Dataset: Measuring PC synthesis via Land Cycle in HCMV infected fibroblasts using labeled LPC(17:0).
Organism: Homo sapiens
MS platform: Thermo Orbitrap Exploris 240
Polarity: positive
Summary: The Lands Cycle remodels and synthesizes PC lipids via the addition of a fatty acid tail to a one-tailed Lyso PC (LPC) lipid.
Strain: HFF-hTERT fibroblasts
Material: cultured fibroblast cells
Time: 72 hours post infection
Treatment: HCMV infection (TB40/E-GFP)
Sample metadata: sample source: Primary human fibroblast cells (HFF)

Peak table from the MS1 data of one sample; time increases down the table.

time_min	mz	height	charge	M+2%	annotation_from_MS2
1.65	273.167	1.3e6	1	-
1.80	442.337	1.1e6	-	-
1.81	495.126	8.6e5	1	-
1.88	451.100	9.4e6	1	3
1.92	500.379	2.8e6	-	-	C24H50O9 [M+NH4]+
1.93	446.144	5.5e6	-	-
1.93	327.141	1.5e6	-	-
1.99	429.118	1.5e7	1	3
1.99	473.144	1.4e6	-	-
2.00	267.123	2.4e6	1	-	C14H19O5+
2.00	440.281	1.9e6	1	-
2.00	419.240	1.8e6	1	3
2.00	341.196	8.6e5	1	-
2.07	558.421	2.0e6	-	-
2.08	447.148	1.3e6	-	-
2.13	407.074	5.0e6	1	-
2.14	791.157	1.1e6	1	15
2.18	616.462	1.3e6	-	-	C30H66NO11+
2.28	643.142	2.9e6	-	-
2.29	385.092	1.4e7	1	3
2.30	402.118	1.1e7	1	2
2.32	638.186	5.9e6	1	-
2.32	621.160	3.5e6	1	10
2.32	983.199	2.5e6	1	-
2.33	594.160	1.4e8	1	7
2.33	577.133	5.5e7	-	-
2.33	579.140	3.3e6	-	-
2.33	678.254	2.8e6	1	12
2.33	615.089	2.4e6	1	7
2.33	1170.286	2.3e6	1	25
2.33	644.145	1.2e6	1	-
2.33	367.238	9.8e5	-	-	C23H30N2O2 [M+H]+
2.33	674.504	9.8e5	-	-
2.33	621.171	8.6e5	1	-
2.34	599.115	2.6e7	1	7
2.34	657.074	4.2e6	1	30
2.34	1175.241	3.4e6	1	28
2.34	1233.201	1.1e6	1	46
2.34	715.032	7.5e5	1	39
2.39	578.137	1.8e7	-	-
2.47	684.093	7.5e5	-	-
2.62	830.228	4.2e6	1	-
2.62	835.183	1.1e6	-	-
3.17	1022.270	9.0e5	1	20
3.59	787.206	2.6e6	-	-
3.61	791.157	2.8e6	1	12
3.63	786.202	5.8e6	-	-
4.17	978.244	3.9e6	1	19
4.17	983.199	2.0e6	1	19
4.24	1170.286	2.6e6	1	24
4.25	1175.242	8.0e5	1	26
4.55	1362.330	7.4e5	1	38
4.62	269.099	6.2e6	1	4
4.62	496.340	3.6e6	1	4	LPC 16:0, C24H50NO7P [M+H]+
4.65	241.068	8.9e5	-	-
4.69	522.355	2.1e6	1	5	LPC 18:1, C26H52NO7P [M+H]+
4.74	550.350	7.4e5	-	-
4.92	650.439	1.7e6	1	8
5.03	256.263	2.1e7	1	1
5.03	676.454	1.3e6	1	9
5.04	637.305	1.2e6	1	7
5.09	369.300	8.8e5	1	3
5.10	530.441	2.0e6	1	5
5.11	535.397	8.7e5	1	7
5.14	353.266	1.9e6	1	2
5.15	313.274	1.6e6	1	-
5.17	524.371	4.7e6	1	4
5.18	282.279	7.8e6	1	-
5.55	284.295	2.1e7	1	2
5.62	381.297	1.3e7	1	2
5.62	341.305	1.2e7	1	2
5.62	359.316	6.9e6	1	2
5.62	402.339	1.8e6	1	-
5.62	739.605	1.3e6	1	8
5.62	407.294	1.2e6	1	-
5.62	285.279	7.6e5	1	-	C18H37O2+
5.65	310.310	1.6e6	1	3
5.68	702.213	9.2e5	1	36
5.76	401.341	9.9e5	1	5
5.89	391.284	1.9e7	1	3
5.89	492.405	9.3e6	1	5
5.89	413.266	7.1e6	1	3
5.89	478.389	1.7e6	1	4
5.89	279.159	1.2e6	1	-
5.89	803.542	1.1e6	1	16
5.89	450.358	1.0e6	1	4
5.91	371.315	2.4e6	1	-
5.95	776.231	9.6e5	1	37
5.96	1153.719	2.9e6	1	24
5.96	1175.701	1.7e6	1	23
5.98	312.326	1.3e6	1	-
6.03	547.519	1.5e6	1	6	C35H67N2O2+
6.05	338.342	3.8e7	1	2	C22H44NO+
6.05	675.675	2.9e6	1	11
6.05	360.324	2.8e6	1	3
6.05	321.315	1.1e6	1	-	C22H41O+
6.05	439.462	1.0e6	1	-
6.09	558.472	1.1e7	1	6
6.09	642.566	6.2e6	1	9
6.09	397.331	5.9e6	1	4	C24H45O4+
